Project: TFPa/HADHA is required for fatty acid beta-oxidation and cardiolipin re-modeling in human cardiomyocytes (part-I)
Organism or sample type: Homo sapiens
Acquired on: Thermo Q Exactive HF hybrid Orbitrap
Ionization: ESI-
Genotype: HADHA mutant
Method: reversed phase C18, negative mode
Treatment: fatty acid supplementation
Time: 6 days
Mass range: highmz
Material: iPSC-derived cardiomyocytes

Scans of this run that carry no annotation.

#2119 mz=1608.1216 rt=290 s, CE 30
data:
  73.5122: 23
  90.9822: 21
  133.6612: 19
  142.2192: 22
  194.6954: 21
  197.1884: 19
  255.2324: 33
  276.8107: 19
  282.9095: 19
  297.8493: 20
  303.2324: 100
  304.2322: 47
  304.2668: 38
  447.7940: 19
  487.2601: 22
  549.2087: 19
  766.5342: 81

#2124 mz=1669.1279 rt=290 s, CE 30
data:
  100.9382: 16
  168.9908: 20
  253.6573: 16
  283.2641: 25
  304.2446: 100
  324.4784: 18
  355.3161: 21
  711.3953: 22
  887.5690: 67
  888.5699: 69
  1482.3402: 21

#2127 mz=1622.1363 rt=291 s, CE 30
data:
  78.0405: 5
  118.4470: 6
  172.9234: 5
  188.0301: 6
  255.2335: 52
  270.2913: 6
  303.2334: 100
  304.2466: 31
  387.1872: 6
  711.3826: 7
  766.5389: 50
  1163.9003: 6
  1435.8733: 7

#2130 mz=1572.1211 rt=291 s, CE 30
data:
  74.7060: 14
  92.1347: 15
  103.3586: 17
  107.7859: 15
  154.4014: 14
  246.6650: 15
  253.2170: 65
  255.2318: 100
  303.2318: 63
  304.2310: 57
  713.3952: 28
  716.5171: 34
  766.5401: 31

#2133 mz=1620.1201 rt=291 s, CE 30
data:
  72.1580: 21
  77.0465: 19
  92.3843: 21
  152.9962: 31
  227.7123: 25
  251.2622: 23
  283.2646: 47
  304.2607: 100
  309.0813: 21
  369.3333: 21

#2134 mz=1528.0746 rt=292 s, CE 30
data:
  71.6853: 14
  78.3532: 15
  83.1935: 14
  93.2300: 16
  199.2038: 17
  257.2301: 17
  301.2165: 100
  304.2433: 85
  711.3146: 28
  746.5165: 37
  757.4550: 17
  946.9747: 19
  1027.4249: 18

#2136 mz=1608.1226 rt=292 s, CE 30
data:
  131.0455: 13
  303.2331: 33
  304.2390: 100
  330.2959: 16
  714.2712: 28
  772.0483: 17
  1265.0194: 17

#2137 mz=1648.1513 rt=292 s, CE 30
data:
  117.4917: 52
  136.5855: 56
  173.0056: 61
  183.1521: 73
  246.5863: 57
  304.2294: 100
  367.4746: 65
  711.3899: 92

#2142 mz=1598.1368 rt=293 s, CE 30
data:
  80.8680: 20
  112.3354: 22
  114.7298: 19
  169.5084: 20
  253.2171: 79
  255.2334: 40
  277.2539: 24
  281.2494: 23
  303.2333: 27
  304.2576: 100
  442.0494: 22
  716.5306: 25
  1515.3350: 25

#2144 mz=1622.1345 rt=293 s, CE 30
data:
  86.6702: 20
  95.4165: 21
  121.9234: 22
  144.3229: 22
  205.8132: 24
  209.8689: 21
  304.2203: 25
  304.2568: 100
  329.5677: 23
  380.0299: 21
  391.8934: 21
  766.5483: 24
  819.0276: 24
  1603.9794: 29

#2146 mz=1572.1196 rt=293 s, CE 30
data:
  80.5094: 17
  84.8782: 20
  89.9038: 20
  142.8091: 21
  155.6496: 19
  209.6153: 23
  209.7383: 19
  224.7563: 16
  253.2186: 41
  255.2326: 33
  257.1083: 21
  303.2332: 22
  304.2398: 100
  356.5727: 18
  713.4657: 23

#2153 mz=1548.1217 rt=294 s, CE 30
data:
  72.2141: 17
  76.0941: 18
  84.3632: 16
  89.0407: 16
  113.4273: 16
  253.2167: 73
  255.2347: 27
  279.2352: 25
  304.2442: 100
  529.0934: 18
  713.7403: 32
  716.5169: 26
  805.9064: 17
  910.9290: 17

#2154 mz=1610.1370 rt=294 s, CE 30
data:
  303.2365: 27
  304.2382: 100

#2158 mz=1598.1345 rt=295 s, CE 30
data:
  92.6395: 40
  101.2304: 37
  155.0840: 41
  283.2626: 42
  295.6365: 44
  303.2318: 47
  304.2248: 91
  304.2649: 100
  398.3256: 47
  713.2808: 71
  1355.0333: 50

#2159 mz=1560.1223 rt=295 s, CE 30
data:
  91.9143: 18
  109.7502: 18
  152.8148: 17
  255.2328: 34
  275.0414: 20
  279.2339: 100
  304.2390: 84
  322.0487: 19
  661.9446: 18
  711.3118: 27
  742.5396: 93
  913.7144: 20
  1312.3693: 22

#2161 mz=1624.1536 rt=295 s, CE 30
data:
  118.5204: 15
  178.7300: 15
  279.2342: 75
  303.2337: 22
  304.2485: 100
  453.5406: 17
  609.7767: 16
  743.5487: 20
  792.5524: 24

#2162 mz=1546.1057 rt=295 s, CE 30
data:
  78.9579: 24
  83.2704: 6
  100.2516: 7
  138.2348: 7
  152.7276: 7
  152.9944: 46
  237.7738: 7
  281.2483: 40
  283.2640: 100
  304.2547: 33
  345.7014: 6
  419.2547: 34
  437.2714: 6
  701.5115: 38
  711.3743: 8
  778.0242: 7
  788.5470: 40
  920.7363: 7
  1404.2100: 6

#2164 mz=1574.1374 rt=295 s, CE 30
data:
  255.2330: 46
  279.2327: 100
  281.2497: 4
  742.5401: 67

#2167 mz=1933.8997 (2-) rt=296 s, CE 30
data:
  75.9508: 13
  83.8938: 11
  152.9949: 16
  185.4187: 12
  246.3501: 13
  255.2331: 14
  279.1994: 12
  279.2332: 27
  281.2480: 29
  283.2628: 27
  298.4676: 11
  304.2391: 100
  388.3143: 14
  602.2238: 13
  714.6934: 21
  742.5436: 13
  802.8499: 15
  1079.6740: 14
  1204.5106: 16
  1543.9044: 14

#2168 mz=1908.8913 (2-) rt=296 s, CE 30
data:
  101.0926: 21
  109.3627: 18
  118.9562: 17
  129.8585: 19
  194.5823: 18
  215.1906: 18
  255.2321: 34
  279.2337: 100
  281.2494: 43
  283.2649: 69
  304.2537: 78
  470.4917: 19
  610.5639: 20
  711.3490: 27
  742.5518: 25
  785.4574: 21
  1021.3192: 28
  3054.5703: 25

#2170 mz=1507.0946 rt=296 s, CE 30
data:
  81.7068: 6
  110.7365: 5
  124.8115: 4
  137.4915: 5
  168.4059: 6
  224.6575: 5
  269.2487: 100
  303.5288: 6
  304.2524: 34
  486.9957: 5
  517.1535: 6
  731.5073: 6
  749.5355: 61
  1410.9971: 6

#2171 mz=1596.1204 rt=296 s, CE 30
data:
  72.0183: 27
  102.2690: 26
  127.0046: 26
  129.5889: 24
  134.6972: 29
  152.9950: 32
  165.8199: 29
  230.4789: 26
  241.7721: 25
  260.4358: 28
  283.2654: 49
  304.2259: 36
  304.2621: 100
  366.8517: 26
  419.2592: 35
  625.1373: 27
  711.3737: 31
  1182.1194: 29
  1213.4468: 31

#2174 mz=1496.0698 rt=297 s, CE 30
data:
  92.9072: 10
  166.8522: 11
  203.9229: 11
  255.2324: 66
  303.2322: 100
  304.2319: 48
  713.0997: 19
  738.5103: 67
  1256.8544: 12
  1394.9802: 12

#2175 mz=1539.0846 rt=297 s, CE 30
data:
  78.6462: 15
  152.9944: 30
  191.0361: 16
  221.8683: 16
  283.2656: 100
  304.2600: 69
  419.2586: 22
  701.5139: 24
  713.5204: 28
  788.5446: 60
  850.0712: 17
  1046.8604: 15
  1199.3942: 17

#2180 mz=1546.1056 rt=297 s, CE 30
data:
  78.9576: 29
  96.9686: 4
  152.9949: 43
  281.2484: 34
  283.2644: 100
  304.2613: 16
  417.2422: 5
  419.2598: 27
  437.2688: 5
  701.5126: 41
  713.2899: 5
  788.5445: 40

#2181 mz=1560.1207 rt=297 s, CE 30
data:
  118.7243: 26
  157.2606: 28
  279.2340: 100
  304.2634: 84
  354.6654: 22
  465.6599: 22
  683.6964: 26
  711.3625: 38
  742.5364: 37
  768.0374: 27
  1181.5624: 27

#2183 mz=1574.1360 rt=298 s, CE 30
data:
  78.3122: 10
  115.7406: 9
  212.1270: 8
  240.4738: 9
  253.2156: 9
  255.2331: 38
  279.2332: 100
  304.2431: 48
  412.7025: 10
  560.9461: 8
  668.7562: 14
  742.5389: 45
  762.9243: 10

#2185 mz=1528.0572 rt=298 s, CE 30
data:
  107.8750: 39
  121.5599: 40
  207.1592: 45
  223.1806: 42
  279.9686: 50
  283.2644: 52
  304.2278: 100
  304.2661: 99
  358.0523: 47
  410.9448: 39
  712.7315: 40
  1028.8805: 44
  1396.9576: 44

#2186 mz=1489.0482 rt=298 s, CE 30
data:
  116.0285: 12
  152.1618: 12
  269.2490: 100
  304.2559: 49
  316.7259: 12
  711.3704: 14
  749.5322: 49
  946.6820: 16

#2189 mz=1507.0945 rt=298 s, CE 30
data:
  99.7924: 5
  140.5220: 5
  165.7452: 6
  269.2486: 100
  298.4352: 6
  304.2543: 31
  551.8693: 5
  713.3379: 9
  749.5377: 46
